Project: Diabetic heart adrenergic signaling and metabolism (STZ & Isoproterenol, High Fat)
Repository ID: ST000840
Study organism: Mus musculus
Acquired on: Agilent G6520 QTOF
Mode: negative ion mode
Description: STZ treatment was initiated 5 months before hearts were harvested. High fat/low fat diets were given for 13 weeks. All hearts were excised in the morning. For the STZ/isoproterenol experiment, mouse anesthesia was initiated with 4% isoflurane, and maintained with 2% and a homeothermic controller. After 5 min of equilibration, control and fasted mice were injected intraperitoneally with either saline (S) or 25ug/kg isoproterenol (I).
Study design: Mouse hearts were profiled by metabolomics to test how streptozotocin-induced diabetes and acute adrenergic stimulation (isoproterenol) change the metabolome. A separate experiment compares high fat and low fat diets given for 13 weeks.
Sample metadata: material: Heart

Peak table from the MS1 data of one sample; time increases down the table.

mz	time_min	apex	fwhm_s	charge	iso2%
519.112	1.63	9.2e2	22	-	-
662.345	1.63	6.9e2	6	-	-
361.188	1.64	1.5e3	10	-	-
699.374	1.64	1.3e3	5	-	-
689.354	1.64	1.2e3	11	-	-
547.292	1.64	1.1e3	5	-	-
202.056	1.64	1.1e3	13	-	-
291.104	1.64	9.9e2	10	-	-
695.348	1.64	9.0e2	10	1	-
677.354	1.64	8.8e2	5	-	-
701.372	1.64	8.8e2	4	-	-
561.298	1.64	8.0e2	6	-	-
723.365	1.64	7.9e2	6	-	-
683.345	1.64	7.7e2	5	-	-
680.345	1.64	7.5e2	12	-	-
712.356	1.64	7.3e2	7	-	-
473.266	1.66	1.7e3	15	-	-
531.282	1.66	1.6e3	8	-	-
516.276	1.66	1.5e3	13	-	-
318.150	1.66	1.3e3	13	-	-
663.350	1.66	1.3e3	15	-	-
545.284	1.66	1.3e3	6	-	-
528.274	1.66	1.2e3	8	-	-
697.353	1.66	1.2e3	25	-	-
727.357	1.66	1.1e3	28	-	-
422.117	1.66	1.1e3	8	-	-
235.001	1.66	1.1e3	13	-	-
532.286	1.66	9.9e2	6	-	-
544.286	1.66	9.7e2	9	-	-
693.348	1.66	9.1e2	6	-	-
674.360	1.66	9.1e2	8	-	-
198.896	1.66	7.3e2	11	-	-
468.243	1.66	7.1e2	12	-	-
737.363	1.66	7.0e2	12	-	-
631.337	1.66	7.0e2	5	-	-
558.284	1.66	6.9e2	9	-	-
646.327	1.66	6.9e2	9	-	-
543.283	1.68	1.4e3	5	-	-
372.134	1.68	1.4e3	14	-	-
581.363	1.68	1.3e3	9	-	-
661.369	1.68	1.3e3	7	-	-
444.231	1.68	1.1e3	10	-	-
304.065	1.68	1.1e3	10	-	-
192.072	1.68	1.1e3	21	-	-
360.142	1.68	1.0e3	12	-	-
753.373	1.68	9.9e2	31	1	-
755.382	1.68	9.8e2	8	-	-
719.360	1.68	8.4e2	16	-	-
725.361	1.68	8.0e2	12	-	-
414.251	1.68	8.0e2	8	-	-
358.158	1.68	7.8e2	18	-	-
228.934	1.68	7.7e2	11	-	-
386.153	1.68	7.7e2	12	-	-
757.378	1.68	7.3e2	24	-	-
288.071	1.69	1.5e3	11	-	-
445.208	1.69	1.4e3	7	-	-
136.937	1.69	1.3e3	9	-	-
332.106	1.69	1.3e3	9	-	-
416.147	1.69	1.3e3	7	-	-
500.260	1.69	1.3e3	7	-	-
433.179	1.69	1.1e3	9	-	-
462.271	1.69	1.1e3	16	-	-
374.149	1.69	1.1e3	8	-	-
664.345	1.69	1.0e3	15	-	-
333.106	1.69	1.0e3	6	-	-
319.095	1.69	9.2e2	11	-	-
709.355	1.69	8.6e2	22	-	-
657.330	1.69	7.8e2	10	-	-
707.351	1.69	7.5e2	6	-	-
789.364	1.69	7.2e2	28	-	-
531.276	1.71	1.7e3	7	-	-
513.281	1.71	1.5e3	15	-	-
174.061	1.71	1.4e3	11	-	-
316.065	1.71	1.4e3	10	-	-
449.280	1.71	1.4e3	8	-	-
505.261	1.71	1.4e3	15	-	-
661.357	1.71	1.3e3	12	-	-
665.337	1.71	1.2e3	17	1	-
691.346	1.71	1.1e3	12	1	-
573.291	1.71	9.9e2	8	-	-
460.235	1.71	9.8e2	10	-	-
592.327	1.71	8.6e2	11	-	-
423.102	1.71	8.3e2	10	-	-
257.047	1.71	7.5e2	12	-	-
512.262	1.71	7.2e2	7	-	-
232.065	1.71	7.1e2	10	-	-
286.910	1.73	1.5e3	9	-	-
177.041	1.73	1.5e3	7	-	-
673.345	1.73	1.3e3	13	-	-
258.924	1.73	1.3e3	7	-	-
519.269	1.73	1.2e3	11	-	-
176.987	1.73	9.6e2	9	-	-
375.154	1.73	9.4e2	8	-	-
655.327	1.73	9.1e2	10	-	-
423.273	1.73	8.3e2	8	-	-
729.360	1.73	8.1e2	8	-	-
402.999	1.73	7.6e2	10	-	-
711.351	1.73	7.5e2	17	-	-
365.221	1.73	7.3e2	11	-	-
629.302	1.73	7.3e2	7	-	-
